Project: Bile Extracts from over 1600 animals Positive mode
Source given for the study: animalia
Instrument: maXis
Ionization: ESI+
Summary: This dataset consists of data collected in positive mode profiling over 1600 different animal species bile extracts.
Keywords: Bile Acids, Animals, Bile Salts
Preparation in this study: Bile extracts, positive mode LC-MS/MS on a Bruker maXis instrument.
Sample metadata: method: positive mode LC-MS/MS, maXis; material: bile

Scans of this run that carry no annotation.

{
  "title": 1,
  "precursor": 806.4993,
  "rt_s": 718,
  "peaks": [[146.9814, 80], [184.0717, 15], [526.2571, 94], [527.2568, 23], [605.5436, 16], [625.5118, 19], [627.5309, 34], [749.5094, 13], [751.5280, 23], [806.4958, 100]]
}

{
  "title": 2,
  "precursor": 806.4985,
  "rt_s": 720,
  "peaks": [[146.9813, 94], [184.0743, 16], [526.2552, 94], [527.2596, 27], [528.2485, 11], [605.5387, 17], [625.5178, 21], [627.5286, 29], [751.5253, 20], [806.4969, 100]]
}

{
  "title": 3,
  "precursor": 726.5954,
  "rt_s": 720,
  "peaks": [[360.2231, 4], [421.2204, 4], [453.2594, 5], [542.4769, 5], [658.6047, 100], [659.4941, 6], [659.6122, 39], [660.6133, 11], [666.4831, 5], [685.4279, 8]]
}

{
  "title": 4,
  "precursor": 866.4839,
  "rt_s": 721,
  "peaks": [[146.9806, 7], [158.9576, 9], [226.9480, 8], [542.2469, 27], [543.2606, 11], [544.2527, 6], [798.4884, 100], [799.5057, 36], [800.4773, 12], [806.5078, 8]]
}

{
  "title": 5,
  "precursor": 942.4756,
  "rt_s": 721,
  "peaks": [[146.9795, 20], [526.2496, 19], [751.5350, 14], [806.5006, 100], [807.4211, 13], [807.5035, 43], [808.4993, 18], [808.5527, 15], [810.4959, 11], [810.5903, 22]]
}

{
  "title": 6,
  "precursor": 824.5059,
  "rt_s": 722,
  "peaks": [[146.9786, 13], [421.2274, 7], [542.1309, 7], [542.2521, 97], [543.2546, 20], [544.2263, 6], [544.2593, 12], [822.4727, 7], [822.5191, 6], [824.5062, 100]]
}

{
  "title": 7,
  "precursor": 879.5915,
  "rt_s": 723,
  "peaks": [[146.9825, 94], [627.5298, 59], [751.5172, 69], [752.5272, 34], [807.4849, 45], [808.4927, 37], [810.5159, 33], [810.6011, 100], [811.5974, 62], [812.4988, 38]]
}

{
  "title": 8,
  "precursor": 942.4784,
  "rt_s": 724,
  "peaks": [[146.9828, 15], [526.2559, 25], [527.2658, 17], [627.5221, 11], [806.4995, 100], [807.5001, 45], [808.5000, 15], [808.5760, 12], [810.5963, 18], [811.5914, 9]]
}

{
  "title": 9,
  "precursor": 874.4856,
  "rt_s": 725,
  "peaks": [[146.9821, 17], [526.2562, 24], [627.5386, 18], [749.5107, 8], [751.5170, 7], [806.4930, 100], [807.4975, 46], [808.5092, 24], [808.5785, 13], [810.5980, 17]]
}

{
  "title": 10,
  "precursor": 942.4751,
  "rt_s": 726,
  "peaks": [[146.9829, 10], [526.2463, 12], [627.5322, 8], [751.5164, 6], [806.3268, 8], [806.4985, 100], [807.4933, 35], [808.5024, 16], [808.5813, 9], [810.5976, 14]]
}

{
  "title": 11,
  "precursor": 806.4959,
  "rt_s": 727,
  "peaks": [[146.9805, 73], [184.0716, 22], [526.2562, 73], [527.2576, 20], [605.5460, 21], [625.5123, 21], [627.5294, 32], [749.5031, 13], [751.5228, 23], [806.4961, 100]]
}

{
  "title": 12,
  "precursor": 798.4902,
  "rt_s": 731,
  "peaks": [[146.9810, 27], [148.0025, 8], [184.0732, 44], [484.2513, 9], [502.2615, 6], [542.2500, 82], [543.2539, 28], [544.2525, 9], [677.5143, 8], [798.4903, 100]]
}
